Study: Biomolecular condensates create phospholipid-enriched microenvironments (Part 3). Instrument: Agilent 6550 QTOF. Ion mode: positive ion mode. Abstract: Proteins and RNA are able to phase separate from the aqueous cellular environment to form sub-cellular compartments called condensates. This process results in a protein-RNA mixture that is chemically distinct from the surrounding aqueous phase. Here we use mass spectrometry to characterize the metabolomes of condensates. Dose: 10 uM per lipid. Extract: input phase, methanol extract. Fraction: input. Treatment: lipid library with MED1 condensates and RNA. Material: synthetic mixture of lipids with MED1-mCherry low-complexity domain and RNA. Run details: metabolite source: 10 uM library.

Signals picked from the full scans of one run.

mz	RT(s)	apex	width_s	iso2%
339.250	1090	2.1e3	16	-
408.942	1090	2.1e3	17	-
355.150	1091	2.5e4	108	-
477.045	1091	1.3e4	64	-
144.985	1091	8.3e3	68	-
576.973	1091	5.1e3	80	-
256.999	1091	4.3e3	62	-
413.191	1091	4.2e3	90	-
583.009	1091	3.7e3	52	-
259.201	1091	3.5e3	5	-
271.201	1091	2.9e3	19	-
383.031	1091	2.6e3	19	-
336.078	1091	2.5e3	42	-
343.293	1091	2.3e3	15	-
636.942	1091	2.3e3	45	-
288.948	1091	2.1e3	18	-
338.065	1092	2.6e4	138	-
397.160	1092	1.3e4	87	-
128.953	1092	1.2e4	73	-
429.186	1092	9.3e3	88	-
501.006	1092	8.9e3	71	-
184.969	1092	8.3e3	87	-
387.075	1092	8.3e3	98	-
559.048	1092	7.1e3	49	-
323.007	1092	6.6e3	55	-
469.078	1092	4.4e3	64	-
217.106	1092	4.1e3	71	-
718.082	1092	4.0e3	116	-
314.239	1092	3.4e3	49	-
273.176	1092	3.0e3	10	-
154.049	1092	2.3e3	7	-
240.919	1093	8.8e3	74	-
783.026	1093	7.8e3	78	-
304.965	1093	7.5e3	52	-
237.144	1093	6.7e3	9	-
396.045	1093	3.8e3	74	-
371.317	1093	3.2e3	29	-
285.997	1093	2.6e3	37	-
205.046	1093	2.4e3	52	-
232.064	1093	2.3e3	32	-
276.161	1093	2.0e3	14	-
437.153	1094	9.9e3	68	-
457.042	1094	6.7e3	89	-
335.128	1094	6.1e3	111	-
227.129	1094	3.1e3	9	-
486.014	1094	2.6e3	21	-
762.045	1094	2.4e3	78	-
287.124	1094	2.3e3	14	-
239.090	1094	2.3e3	23	-
177.014	1095	2.8e4	106	-
300.166	1095	1.9e4	131	-
739.062	1095	1.1e4	112	-
322.916	1095	7.6e3	111	-
251.162	1095	6.3e3	91	-
339.156	1095	4.6e3	81	-
273.109	1095	2.6e3	57	-
181.085	1095	2.3e3	13	-
319.189	1095	2.1e3	8	-
382.169	1096	5.4e3	80	-
309.239	1096	4.2e3	18	-
289.106	1096	4.1e3	88	-
319.225	1096	3.6e3	110	-
349.271	1096	3.6e3	116	-
318.915	1096	2.8e3	24	-
208.170	1096	2.6e3	16	-
348.974	1096	2.3e3	10	-
377.302	1096	2.0e3	13	-
344.903	1096	1.7e3	7	-
404.011	1097	4.3e3	70	-
412.287	1097	2.2e3	9	-
257.075	1097	1.7e3	4	-
154.975	1098	8.1e3	91	-
153.063	1098	7.4e3	123	-
281.137	1098	5.1e3	121	-
393.297	1098	4.3e3	118	-
493.040	1098	4.1e3	71	-
235.203	1098	2.7e3	20	-
172.980	1098	1.9e3	12	-
285.206	1099	1.3e4	158	-
323.218	1099	4.4e3	122	-
231.061	1100	1.9e4	113	-
365.135	1100	5.3e3	111	-
365.264	1100	2.8e3	14	-
290.145	1100	2.6e3	48	-
343.186	1100	2.2e3	9	-
81.031	1101	1.5e4	129	-
257.176	1101	4.5e3	74	-
263.163	1101	4.1e3	99	-
474.269	1101	2.5e3	53	-
449.338	1101	2.0e3	9	-
438.156	1101	1.9e3	7	-
357.310	1101	1.7e3	7	-
316.161	1102	2.2e4	132	-
288.157	1102	4.1e3	105	-
207.137	1102	2.7e3	56	-
464.890	1102	2.7e3	47	-
360.906	1102	2.5e3	66	-
442.910	1102	2.1e3	9	-
232.155	1102	2.0e3	23	-
413.334	1102	1.9e3	14	-
676.950	1102	1.8e3	5	-
302.147	1103	9.1e3	121	-
356.153	1103	5.2e3	89	-
162.941	1103	3.9e3	64	-
198.985	1103	3.8e3	97	-
318.916	1103	3.3e3	15	-
346.171	1103	3.2e3	69	-
313.148	1103	3.1e3	7	-
241.145	1103	2.2e3	17	-
314.902	1103	2.2e3	11	-
306.176	1103	2.0e3	17	-
259.196	1104	3.6e3	6	-
271.195	1104	2.7e3	9	-
401.208	1104	2.2e3	13	-
355.323	1104	1.9e3	8	-
300.885	1105	6.3e3	95	-
711.408	1105	4.0e3	113	-
271.200	1105	3.1e3	8	-
243.937	1105	3.0e3	81	-
227.128	1105	2.8e3	15	-
294.952	1105	2.7e3	6	-
327.253	1106	1.2e4	125	-
140.068	1106	7.6e3	91	-
375.215	1106	4.7e3	105	-
223.129	1106	4.4e3	71	-
219.936	1106	3.4e3	85	-
185.117	1106	3.3e3	72	-
280.207	1106	2.7e3	47	-
148.983	1106	2.6e3	40	-
319.152	1106	2.5e3	54	-
264.243	1106	2.4e3	13	-
243.168	1106	2.3e3	8	-
349.060	1106	2.2e3	11	-
193.084	1106	2.1e3	17	-
245.150	1106	2.1e3	7	-
345.168	1107	1.1e4	138	-
251.127	1107	5.6e3	129	-
195.065	1107	3.8e3	64	-
109.101	1107	3.2e3	41	-
245.187	1107	3.2e3	75	-
266.181	1107	2.3e3	11	-
241.179	1108	4.6e3	126	-
185.156	1108	4.4e3	90	-
257.179	1108	4.3e3	5	-
65.018	1108	3.7e3	114	-
148.998	1108	3.3e3	50	-
275.169	1108	3.1e3	15	-
275.197	1108	2.0e3	13	-
182.080	1108	1.9e3	10	-
291.157	1109	2.4e4	117	-
249.145	1109	5.5e3	92	-
305.246	1109	4.8e3	114	-
141.065	1109	2.9e3	48	-
232.952	1110	8.6e3	89	-
258.949	1110	5.9e3	106	-
249.145	1110	5.6e3	48	-
265.142	1110	5.2e3	121	-
339.038	1110	3.6e3	114	-
305.208	1110	3.5e3	115	-
370.170	1110	2.8e3	55	-
270.144	1110	2.3e3	10	-
331.026	1110	2.2e3	11	-
199.132	1110	2.0e3	10	-
244.934	1111	1.1e4	110	-
291.230	1111	6.9e3	130	-
270.212	1111	2.8e3	115	-
321.275	1111	2.3e3	8	-
303.156	1112	4.7e3	120	-
273.180	1112	4.1e3	30	-
308.301	1112	2.1e3	21	-
374.063	1113	6.7e3	102	-
321.240	1113	5.2e3	115	-
343.257	1113	3.8e3	20	-
363.251	1113	3.2e3	114	-
366.097	1113	3.1e3	71	-
321.166	1113	3.0e3	10	-
233.190	1113	2.4e3	11	-
301.142	1114	3.7e4	137	-
278.903	1114	9.3e3	114	-
299.223	1114	9.1e3	92	-
223.131	1114	4.2e3	5	-
363.286	1114	2.6e3	57	-
129.102	1114	2.5e3	34	-
354.284	1114	2.1e3	9	-
349.191	1114	1.0e4	145	-
122.096	1114	8.4e3	141	-
353.171	1114	2.9e3	23	-
287.124	1114	2.7e3	20	-
254.147	1114	2.3e3	18	-
413.336	1114	2.1e3	16	-
709.114	1116	5.4e3	122	-
287.198	1116	4.0e3	121	-
364.182	1116	3.8e3	91	-
314.237	1116	3.0e3	7	-
365.265	1116	2.7e3	12	-
266.180	1116	2.3e3	7	-
300.221	1117	2.2e3	12	-
179.107	1117	1.9e3	13	-
365.094	1118	1.5e4	162	-
229.143	1118	4.2e3	110	-
353.083	1118	2.1e3	9	-
227.091	1118	2.0e3	8	-
219.103	1119	2.9e3	43	-
286.238	1119	2.2e3	4	-
319.187	1119	1.9e3	7	-
268.162	1119	1.8e3	11	-
308.153	1119	8.0e3	117	-
297.278	1119	3.8e3	85	-
123.081	1119	3.2e3	25	-
449.338	1119	2.6e3	22	-
331.260	1119	1.9e3	10	-
106.086	1120	2.2e4	31	-
679.418	1120	1.3e4	122	-
352.081	1120	1.1e4	142	-
263.199	1120	6.0e3	121	-
323.256	1120	3.4e3	107	-
167.106	1120	3.1e3	77	-
300.254	1120	2.2e3	11	-
115.086	1120	2.1e3	13	-
341.272	1121	4.7e3	71	-
349.233	1121	3.1e3	114	-
363.178	1122	1.5e4	126	-
715.489	1122	8.8e3	84	-
233.078	1122	7.6e3	124	-
367.259	1122	3.8e3	13	-
286.209	1122	3.2e3	86	-
220.934	1122	3.1e3	84	-
111.090	1122	2.7e3	28	-
233.191	1122	2.2e3	5	-
331.023	1122	1.7e3	7	-
281.173	1123	7.9e3	138	-
343.224	1123	7.9e3	77	-
419.241	1123	7.1e3	106	-
923.013	1123	3.5e3	117	-
314.240	1123	3.1e3	27	-
231.095	1123	2.6e3	44	-
314.271	1123	2.5e3	7	-
331.188	1124	1.6e4	110	-
199.176	1124	7.6e3	35	-
355.292	1124	4.5e3	46	-
318.916	1124	4.3e3	8	-
361.198	1124	3.4e3	109	-
336.077	1124	2.6e3	26	-
297.240	1125	1.1e4	137	-
292.193	1125	3.6e3	48	-
336.929	1125	3.6e3	96	-
292.919	1125	3.6e3	102	-
421.333	1125	2.8e3	22	-
270.143	1125	2.2e3	20	-
341.311	1125	2.1e3	10	-
275.126	1126	4.3e3	91	-
341.242	1126	3.3e3	13	-
204.122	1126	3.3e3	38	-
210.156	1126	2.8e3	18	-
290.146	1126	2.3e3	18	-
430.191	1126	2.2e3	8	-
305.173	1127	8.3e3	120	-
257.114	1127	3.4e3	94	-
321.275	1127	3.0e3	21	-
339.247	1127	2.6e3	7	-
305.280	1127	2.5e3	7	-
487.302	1127	2.4e3	37	-
141.091	1128	5.6e3	61	-
207.100	1128	3.3e3	117	-
232.155	1128	3.1e3	21	-
259.163	1128	3.0e3	14	-
111.054	1128	2.7e3	9	-
208.133	1128	2.5e3	28	-
198.159	1129	7.2e3	127	-
195.102	1129	6.1e3	135	-
304.900	1129	5.8e3	79	-
303.228	1129	3.1e3	86	-
107.049	1129	2.8e3	23	-
295.261	1129	2.6e3	17	-
327.208	1130	8.2e3	5	-
255.157	1130	6.7e3	84	-
285.132	1130	3.1e3	38	-
401.212	1130	2.5e3	23	-
277.144	1131	1.9e4	127	-
318.177	1131	5.0e3	58	-
213.149	1131	4.9e3	60	-
292.160	1131	4.9e3	89	-
313.273	1131	3.7e3	10	-
153.091	1131	3.6e3	117	-
366.096	1131	2.7e3	8	-
323.153	1131	2.2e3	9	-
716.493	1132	4.3e3	64	-
229.179	1132	3.7e3	104	-
271.199	1132	3.5e3	25	-
289.215	1132	2.3e3	20	-
280.248	1132	2.1e3	7	-
687.132	1133	5.9e3	134	-
278.264	1133	3.7e3	55	-
253.216	1133	3.6e3	63	-
303.268	1133	3.4e3	63	-
241.105	1133	2.7e3	10	-
266.181	1133	2.6e3	19	-
115.085	1133	2.5e3	12	-
361.022	1133	2.2e3	8	-
193.085	1133	2.1e3	12	-
269.209	1134	1.2e4	75	-
223.095	1134	8.8e3	86	-
95.085	1134	4.0e3	54	-
275.166	1134	4.0e3	46	-
345.201	1134	3.7e3	42	-
309.279	1134	3.0e3	47	-
215.165	1134	3.0e3	13	-
181.122	1134	2.9e3	41	-
327.290	1134	2.6e3	6	-
308.301	1134	2.5e3	19	-
199.096	1134	2.4e3	12	-
286.238	1134	2.2e3	17	-
179.143	1134	2.1e3	9	-
265.106	1135	5.4e3	47	-
253.107	1135	3.9e3	88	-
228.232	1135	3.8e3	50	-
391.210	1135	3.5e3	118	-
322.295	1135	2.7e3	9	-
281.209	1136	4.5e3	91	-
197.080	1136	3.3e3	69	-
298.205	1136	2.5e3	25	-
397.270	1136	2.0e3	7	-
359.184	1137	4.7e3	23	-
217.082	1137	4.0e3	116	-
211.169	1137	3.6e3	21	-
357.203	1137	3.2e3	60	-
675.467	1137	2.8e3	48	-
1009.170	1137	2.4e3	14	-
317.172	1138	2.3e4	72	-
223.128	1138	5.4e3	43	-
194.118	1138	3.9e3	65	-
155.107	1138	3.1e3	48	-
357.310	1138	2.7e3	24	-
354.284	1138	2.7e3	11	-
209.079	1139	1.2e4	109	-
176.139	1139	8.7e3	156	-
299.224	1139	6.3e3	25	-
301.213	1139	5.5e3	128	-
210.193	1139	4.7e3	27	-
428.284	1139	3.0e3	22	-
162.099	1139	2.6e3	7	-
306.264	1139	2.2e3	14	-
88.075	1140	4.3e3	34	-
349.306	1140	3.7e3	41	-
235.203	1140	3.4e3	43	-
286.207	1140	3.1e3	8	-
243.170	1140	2.9e3	13	-
199.134	1140	2.8e3	19	-
314.272	1140	2.7e3	10	-
257.076	1140	2.6e3	9	-
748.483	1140	2.6e3	24	-
300.223	1140	2.3e3	13	-
229.145	1141	4.2e3	29	-
207.174	1141	3.6e3	34	-
250.185	1141	2.9e3	38	-
123.081	1141	2.8e3	15	-
239.199	1141	2.8e3	30	-
340.082	1141	2.5e3	29	-
449.340	1141	2.4e3	8	-
205.086	1142	8.5e3	125	-
183.101	1142	5.4e3	33	-
230.176	1142	2.4e3	20	-
357.128	1143	5.1e3	65	-
313.144	1143	5.0e3	47	-
210.120	1143	4.5e3	37	-
215.170	1143	2.6e3	9	-
179.070	1143	2.5e3	28	-
335.180	1144	1.2e4	95	-
195.138	1144	3.8e3	46	-
257.210	1144	3.4e3	116	-
119.086	1145	9.6e3	62	-
296.211	1145	6.1e3	61	-
317.941	1145	3.2e3	34	-
462.361	1145	3.2e3	35	-
143.118	1146	7.1e3	57	-
259.198	1146	5.1e3	41	-
308.280	1146	4.1e3	42	-
335.125	1146	3.9e3	5	-
281.248	1146	3.2e3	47	-
285.241	1147	5.0e3	16	-
261.221	1147	3.9e3	43	-
213.185	1148	7.7e3	98	-
747.479	1148	5.2e3	57	-
264.196	1148	4.6e3	61	-
238.142	1148	4.4e3	8	-
357.273	1148	4.1e3	38	-
411.286	1149	6.9e3	142	-
412.281	1150	1.0e4	85	-
273.179	1150	4.2e3	28	-
413.268	1151	5.4e3	92	-
674.462	1151	5.0e3	62	-
169.086	1152	7.8e3	33	-
236.172	1152	7.3e3	68	-
317.057	1152	6.4e3	83	-
224.128	1153	2.9e4	425	-
328.112	1153	1.9e4	93	-
60.044	1153	5.2e3	78	-
303.198	1154	6.9e3	82	-
309.042	1156	1.1e4	131	-
257.176	1157	7.6e3	61	-
